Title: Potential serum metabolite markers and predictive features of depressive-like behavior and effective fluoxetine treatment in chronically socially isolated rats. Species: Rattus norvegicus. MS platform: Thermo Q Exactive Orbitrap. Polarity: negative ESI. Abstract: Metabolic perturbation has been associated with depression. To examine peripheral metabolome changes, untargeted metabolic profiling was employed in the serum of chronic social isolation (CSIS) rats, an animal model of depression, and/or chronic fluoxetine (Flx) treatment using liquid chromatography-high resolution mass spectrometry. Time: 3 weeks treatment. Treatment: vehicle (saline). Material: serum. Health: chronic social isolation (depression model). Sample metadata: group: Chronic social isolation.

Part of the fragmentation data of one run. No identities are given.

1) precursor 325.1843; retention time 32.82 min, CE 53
54.9473|242
79.9577|547
119.0517|330
146.0070|372
154.8502|325
183.0128|999
325.1834|582

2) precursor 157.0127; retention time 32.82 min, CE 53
58.6581|685
76.8117|695
86.1194|706
91.4393|742
91.9782|999
98.3365|777

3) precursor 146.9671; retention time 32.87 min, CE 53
61.9883|999
65.3271|24
105.5811|24
107.6651|23
112.7506|25

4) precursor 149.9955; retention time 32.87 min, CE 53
52.6573|387
65.7626|400
72.2920|508
149.9956|999

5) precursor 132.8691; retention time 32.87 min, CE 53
53.0418|74
55.9280|83
59.0177|93
60.0664|86
132.8692|999

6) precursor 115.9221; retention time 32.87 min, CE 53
72.5681|713
91.9761|780
99.9268|999

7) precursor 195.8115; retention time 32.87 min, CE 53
57.0142|207
57.0526|203
160.8436|999
195.8125|437

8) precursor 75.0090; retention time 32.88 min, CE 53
61.4386|540
63.2146|526
69.9142|622
75.0089|999

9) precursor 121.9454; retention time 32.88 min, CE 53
59.8543|126
61.9884|999
67.1875|164
73.7983|152
78.2681|165
93.3886|182

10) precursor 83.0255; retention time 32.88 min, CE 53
57.7424|518
63.2291|447
68.9807|501
81.2294|524
83.0259|999

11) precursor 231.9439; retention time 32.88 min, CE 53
53.1317|389
61.9882|999
64.3514|484
77.3202|430
91.4867|417
112.3124|534
115.5295|458
117.4776|446
148.1272|458
160.0493|455

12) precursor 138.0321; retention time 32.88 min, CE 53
51.1103|827
53.1570|761
53.7129|793
67.4246|999
104.2866|961
104.7838|961

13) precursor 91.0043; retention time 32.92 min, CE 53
54.0006|826
54.9629|999
59.0881|899
59.9452|826
59.9483|714
69.0851|669
70.0036|829
70.9976|810
71.9274|720
80.8985|793
81.9156|782

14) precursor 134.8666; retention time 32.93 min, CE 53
65.0895|81
99.9270|145
134.8668|999

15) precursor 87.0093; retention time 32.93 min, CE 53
51.0078|643
56.0784|723
56.8958|963
58.9141|891
60.0505|729
60.0540|729
63.0839|934
80.0374|852
80.9223|999
81.0540|813
83.9917|811
84.9127|827

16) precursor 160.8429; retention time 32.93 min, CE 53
53.6907|357
63.3696|413
69.6715|398
75.9370|421
160.8431|999

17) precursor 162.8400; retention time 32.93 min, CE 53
53.3457|499
56.2128|452
61.8699|471
74.7798|594
94.6865|510
121.3466|523
162.8412|999

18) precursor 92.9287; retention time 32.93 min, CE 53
51.0244|491
62.0208|524
65.0145|999
82.0151|632

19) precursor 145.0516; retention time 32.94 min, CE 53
52.8751|757
74.2883|797
78.8560|909
125.1171|999

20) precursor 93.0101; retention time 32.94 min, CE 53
64.0064|619
65.0147|930
93.0104|999

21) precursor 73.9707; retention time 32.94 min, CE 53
56.9186|999
63.1201|901
63.5729|917

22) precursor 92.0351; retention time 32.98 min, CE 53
51.5130|411
53.8924|333
53.8968|333
87.6403|354
92.0354|999

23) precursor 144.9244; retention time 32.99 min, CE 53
51.3181|626
51.6962|754
53.8495|610
54.7876|825
57.7618|724
68.7874|846
69.9029|785
141.4168|999

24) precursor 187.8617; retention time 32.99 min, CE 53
56.0196|550
61.9882|792
87.9557|529
90.0919|523
141.8698|999

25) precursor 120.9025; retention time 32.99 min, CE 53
60.1170|694
70.0877|668
91.3757|828
96.0826|999

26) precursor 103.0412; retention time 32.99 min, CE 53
50.8063|696
60.5900|992
73.2215|776
73.6995|999
88.5325|795

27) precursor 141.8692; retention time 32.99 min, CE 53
51.0898|619
53.7041|999
61.9672|793
78.5593|920

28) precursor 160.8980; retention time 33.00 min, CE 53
50.0376|709
52.3818|805
56.3818|750
58.7370|740
77.4729|957
132.8895|871
148.4511|999

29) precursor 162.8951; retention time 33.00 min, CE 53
50.0621|462
61.9882|999
146.0460|607
160.0361|593

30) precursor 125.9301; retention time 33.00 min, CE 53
52.3105|593
54.0260|559
56.8101|636
62.8991|617
64.7818|575
91.9756|999

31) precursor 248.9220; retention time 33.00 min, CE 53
62.7785|779
63.5010|847
66.3751|861
82.2134|977
83.5577|887
93.1460|924
108.5301|999
131.3372|812
145.4673|856
186.6416|983
